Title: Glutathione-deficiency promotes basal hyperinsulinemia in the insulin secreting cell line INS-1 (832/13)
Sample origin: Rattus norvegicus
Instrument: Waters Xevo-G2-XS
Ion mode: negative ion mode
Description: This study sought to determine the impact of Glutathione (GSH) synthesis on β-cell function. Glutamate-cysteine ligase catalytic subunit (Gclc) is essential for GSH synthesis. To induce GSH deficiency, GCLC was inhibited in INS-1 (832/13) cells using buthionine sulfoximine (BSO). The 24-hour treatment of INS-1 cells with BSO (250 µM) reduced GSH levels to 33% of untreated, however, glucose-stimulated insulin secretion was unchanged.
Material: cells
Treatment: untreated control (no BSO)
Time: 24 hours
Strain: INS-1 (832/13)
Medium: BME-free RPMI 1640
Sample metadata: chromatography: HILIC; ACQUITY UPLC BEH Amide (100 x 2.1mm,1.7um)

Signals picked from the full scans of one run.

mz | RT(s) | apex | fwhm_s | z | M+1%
232.925 | 9 | 8.0e4 | 4 | - | -
232.928 | 11 | 8.0e4 | 5 | - | -
232.925 | 15 | 8.0e4 | 6 | - | -
248.973 | 21 | 8.7e4 | 2 | 1 | 1
239.071 | 22 | 1.3e5 | 2 | 1 | 9
346.978 | 23 | 1.9e6 | 2 | 1 | 5
368.980 | 23 | 1.2e6 | 2 | 1 | 4
280.986 | 23 | 4.1e5 | 2 | - | -
421.232 | 24 | 3.3e6 | 2 | 1 | 31
187.009 | 24 | 2.5e6 | 2 | 1 | 7
421.436 | 24 | 2.6e5 | 2 | 1 | 27
265.149 | 24 | 1.6e6 | 2 | 1 | 13
293.183 | 24 | 4.7e5 | 2 | 1 | 12
337.208 | 24 | 1.4e5 | 1 | 1 | 13
279.166 | 24 | 1.1e5 | 2 | 1 | 12
465.310 | 25 | 3.3e6 | 2 | 1 | 49
309.176 | 25 | 4.4e5 | 2 | 1 | 11
465.525 | 25 | 3.0e5 | 1 | 1 | 21
474.291 | 25 | 2.4e6 | 2 | 1 | 11
473.504 | 25 | 5.2e5 | 2 | 1 | 20
463.293 | 25 | 2.1e5 | 2 | 1 | 23
381.238 | 25 | 2.1e5 | 1 | 1 | 16
435.208 | 25 | 1.8e5 | 2 | 1 | 15
473.788 | 25 | 1.2e5 | 2 | - | -
474.693 | 25 | 9.6e4 | 2 | - | -
474.795 | 25 | 8.9e4 | 2 | - | -
353.204 | 25 | 3.8e5 | 2 | 1 | 13
473.289 | 26 | 3.7e6 | 2 | - | -
425.262 | 26 | 1.4e5 | 1 | 1 | 16
397.230 | 26 | 3.3e5 | 2 | 1 | 15
250.148 | 26 | 1.1e6 | 1 | 1 | 13
339.206 | 27 | 3.6e6 | 2 | 1 | 33
226.021 | 27 | 1.9e5 | 2 | 1 | 8
441.256 | 27 | 1.5e5 | 2 | 1 | 18
437.226 | 27 | 1.1e5 | 2 | 1 | 16
340.396 | 27 | 9.5e4 | 2 | - | -
325.193 | 27 | 4.9e6 | 2 | - | -
326.192 | 27 | 2.6e6 | 2 | - | -
325.368 | 27 | 8.7e5 | 2 | 1 | 30
327.188 | 27 | 8.2e5 | 2 | 1 | 6
326.521 | 27 | 1.2e5 | 2 | - | -
183.013 | 27 | 4.0e5 | 2 | 1 | 9
311.177 | 28 | 5.3e6 | 2 | - | -
312.175 | 28 | 2.4e6 | 2 | - | -
311.348 | 28 | 8.0e5 | 2 | - | -
313.171 | 28 | 6.8e5 | 2 | 1 | 6
312.345 | 28 | 3.1e5 | 2 | 1 | 23
297.158 | 28 | 3.4e6 | 2 | 1 | 27
1175.786 | 28 | 1.9e5 | 2 | 1 | 76
915.608 | 29 | 3.5e5 | 2 | 1 | 50
323.170 | 29 | 8.1e4 | 3 | 1 | 15
217.019 | 29 | 8.5e4 | 2 | 1 | 7
485.072 | 29 | 2.3e5 | 2 | 1 | 22
251.097 | 30 | 6.9e5 | 1 | 1 | 8
203.004 | 30 | 3.4e5 | 2 | 1 | 6
333.233 | 30 | 2.2e5 | 2 | 1 | 21
403.070 | 30 | 1.7e5 | 1 | - | -
233.156 | 30 | 1.2e5 | 1 | - | -
329.052 | 30 | 3.5e6 | 2 | 1 | 22
343.175 | 30 | 8.1e5 | 2 | 1 | 20
655.428 | 30 | 7.6e5 | 1 | 1 | 32
309.043 | 30 | 2.0e5 | 2 | 1 | 14
388.157 | 31 | 1.8e6 | 1 | 1 | 23
653.411 | 31 | 1.1e5 | 2 | 1 | 36
388.359 | 31 | 8.4e4 | 1 | - | -
221.156 | 31 | 1.9e5 | 1 | - | -
375.252 | 31 | 1.5e6 | 2 | 1 | 8
247.045 | 31 | 7.3e5 | 2 | - | -
223.029 | 31 | 3.7e5 | 2 | 1 | 16
374.443 | 31 | 3.6e5 | 2 | - | -
158.063 | 31 | 1.9e5 | 2 | 1 | 9
194.083 | 31 | 8.9e4 | 2 | - | -
82.953 | 32 | 2.4e5 | 4 | - | -
84.950 | 32 | 8.9e4 | 3 | - | -
256.237 | 33 | 1.8e6 | 3 | 1 | 8
301.217 | 33 | 2.8e5 | 1 | 1 | 15
285.272 | 33 | 2.2e5 | 2 | - | -
365.266 | 33 | 8.0e4 | 2 | - | -
283.266 | 33 | 5.8e6 | 2 | - | -
284.439 | 33 | 1.1e5 | 2 | - | -
255.235 | 33 | 5.6e6 | 3 | - | -
297.243 | 33 | 7.3e5 | 1 | 1 | 14
389.236 | 33 | 2.4e5 | 2 | 1 | 23
341.179 | 33 | 2.0e5 | 2 | 1 | 15
227.201 | 33 | 1.6e5 | 2 | 1 | 12
417.267 | 33 | 1.4e5 | 3 | 1 | 23
132.995 | 33 | 1.3e5 | 2 | - | -
195.137 | 34 | 5.2e5 | 1 | 1 | 10
239.128 | 34 | 4.0e5 | 1 | 1 | 12
329.046 | 34 | 1.4e5 | 2 | 1 | 10
327.165 | 34 | 1.3e5 | 2 | 1 | 15
659.539 | 34 | 1.1e5 | 2 | 1 | 41
299.259 | 35 | 7.2e5 | 2 | 1 | 14
199.006 | 35 | 2.6e5 | 2 | 1 | 7
121.029 | 35 | 3.6e5 | 1 | 1 | 6
207.011 | 35 | 2.4e5 | 2 | 1 | 9
171.137 | 35 | 5.8e5 | 1 | 1 | 8
444.315 | 35 | 3.4e5 | 2 | 1 | 22
446.329 | 35 | 3.0e5 | 2 | 1 | 23
185.026 | 35 | 1.4e5 | 2 | 1 | 7
472.345 | 35 | 1.3e5 | 1 | - | -
390.266 | 36 | 1.1e6 | 1 | 1 | 17
365.343 | 36 | 4.2e5 | 1 | 1 | 21
355.262 | 36 | 3.7e5 | 1 | 1 | 20
418.298 | 36 | 2.8e5 | 1 | 1 | 16
357.279 | 36 | 2.4e5 | 1 | 1 | 19
416.282 | 36 | 1.7e5 | 1 | 1 | 21
337.309 | 36 | 1.6e5 | 1 | 1 | 19
137.023 | 36 | 1.5e5 | 1 | - | -
333.279 | 36 | 1.4e5 | 1 | - | -
410.235 | 36 | 1.2e5 | 1 | 1 | 23
332.167 | 36 | 9.9e4 | 1 | 1 | 21
249.151 | 36 | 9.7e4 | 1 | - | -
188.038 | 36 | 9.3e4 | 1 | - | -
218.097 | 36 | 8.7e4 | 1 | - | -
359.295 | 36 | 8.3e4 | 1 | - | -
371.059 | 36 | 8.1e4 | 1 | - | -
867.515 | 36 | 3.0e6 | 2 | 1 | 34
388.252 | 36 | 7.1e5 | 1 | 1 | 18
362.234 | 36 | 6.4e5 | 1 | 1 | 17
846.535 | 36 | 5.0e5 | 2 | 1 | 73
305.246 | 36 | 5.0e5 | 2 | 1 | 14
329.247 | 36 | 3.9e5 | 1 | 1 | 16
331.263 | 36 | 2.8e5 | 1 | - | -
309.280 | 36 | 2.6e5 | 1 | 1 | 15
865.803 | 36 | 1.8e5 | 1 | - | -
357.149 | 36 | 1.3e5 | 2 | 1 | 21
841.797 | 36 | 1.2e5 | 1 | - | -
307.264 | 36 | 1.2e5 | 2 | 1 | 16
360.222 | 36 | 1.1e5 | 1 | - | -
311.294 | 36 | 9.1e4 | 2 | 1 | 16
386.237 | 36 | 8.1e4 | 1 | - | -
819.522 | 36 | 1.6e7 | 2 | 1 | 64
795.518 | 36 | 8.5e6 | 2 | 1 | 46
817.504 | 36 | 5.9e6 | 1 | 1 | 46
793.502 | 36 | 5.8e6 | 1 | 1 | 39
791.491 | 36 | 5.4e6 | 1 | 1 | 39
865.504 | 36 | 5.4e6 | 1 | 1 | 55
841.503 | 36 | 5.1e6 | 1 | 1 | 40
771.520 | 36 | 4.7e6 | 2 | 1 | 36
843.520 | 36 | 3.8e6 | 1 | 1 | 42
773.535 | 36 | 3.7e6 | 2 | 1 | 36
279.231 | 36 | 3.6e6 | 2 | 1 | 16
745.502 | 36 | 3.4e6 | 2 | 1 | 32
797.532 | 36 | 3.4e6 | 1 | 1 | 32
769.502 | 36 | 3.2e6 | 2 | 1 | 35
303.232 | 36 | 2.7e6 | 1 | 1 | 16
767.487 | 36 | 1.9e6 | 1 | 1 | 38
845.533 | 36 | 1.6e6 | 1 | 1 | 30
743.488 | 36 | 1.6e6 | 2 | 1 | 33
327.232 | 36 | 1.2e6 | 2 | 1 | 18
819.809 | 36 | 1.0e6 | 1 | 1 | 16
815.489 | 36 | 5.7e5 | 1 | 1 | 40
805.504 | 36 | 4.9e5 | 1 | 1 | 39
741.471 | 36 | 4.4e5 | 2 | 1 | 38
789.470 | 36 | 3.6e5 | 1 | 1 | 37
765.471 | 36 | 3.4e5 | 2 | 1 | 38
795.805 | 36 | 3.3e5 | 1 | - | -
759.518 | 36 | 2.7e5 | 2 | 1 | 34
781.504 | 36 | 2.6e5 | 1 | 1 | 35
807.517 | 36 | 2.1e5 | 1 | 1 | 31
817.795 | 36 | 2.1e5 | 1 | - | -
820.180 | 36 | 1.9e5 | 1 | 1 | 78
793.787 | 36 | 1.9e5 | 1 | - | -
791.773 | 36 | 1.8e5 | 1 | - | -
269.246 | 36 | 1.8e5 | 2 | 1 | 19
771.799 | 36 | 1.7e5 | 1 | - | -
757.502 | 36 | 1.5e5 | 2 | 1 | 37
839.491 | 36 | 1.3e5 | 1 | 1 | 41
745.779 | 36 | 1.2e5 | 1 | - | -
773.814 | 36 | 1.0e5 | 1 | - | -
769.785 | 36 | 1.0e5 | 1 | - | -
809.534 | 36 | 1.0e5 | 1 | 1 | 42
833.533 | 36 | 9.7e4 | 1 | 1 | 35
395.242 | 36 | 9.5e4 | 1 | - | -
785.530 | 36 | 8.9e4 | 2 | 1 | 40
796.035 | 36 | 8.0e4 | 1 | - | -
256.237 | 37 | 1.5e6 | 2 | 1 | 8
253.217 | 37 | 6.9e5 | 2 | 1 | 13
255.395 | 37 | 4.7e5 | 2 | - | -
277.216 | 37 | 3.3e5 | 2 | 1 | 17
717.471 | 37 | 2.0e5 | 5 | 1 | 35
820.045 | 37 | 1.8e5 | 2 | 1 | 74
281.553 | 37 | 1.5e5 | 2 | - | -
783.515 | 37 | 1.5e5 | 2 | 1 | 58
283.263 | 37 | 7.2e6 | 2 | 1 | 22
281.247 | 37 | 5.0e6 | 2 | 1 | 21
283.570 | 37 | 1.7e5 | 2 | - | -
283.266 | 39 | 2.2e6 | 1 | - | -
137.023 | 39 | 9.1e4 | 2 | 1 | 7
533.456 | 40 | 1.7e5 | 2 | 1 | 26
241.216 | 41 | 1.4e5 | 2 | 1 | 13
227.201 | 41 | 1.4e6 | 2 | 1 | 12
225.184 | 41 | 1.1e5 | 2 | 1 | 13
213.186 | 42 | 8.6e4 | 2 | 1 | 12
199.171 | 42 | 9.2e5 | 2 | 1 | 9
804.530 | 42 | 7.9e4 | 2 | - | -
776.500 | 42 | 1.2e6 | 1 | 1 | 36
185.154 | 42 | 1.3e5 | 1 | 1 | 10
277.179 | 42 | 1.0e5 | 3 | 1 | 17
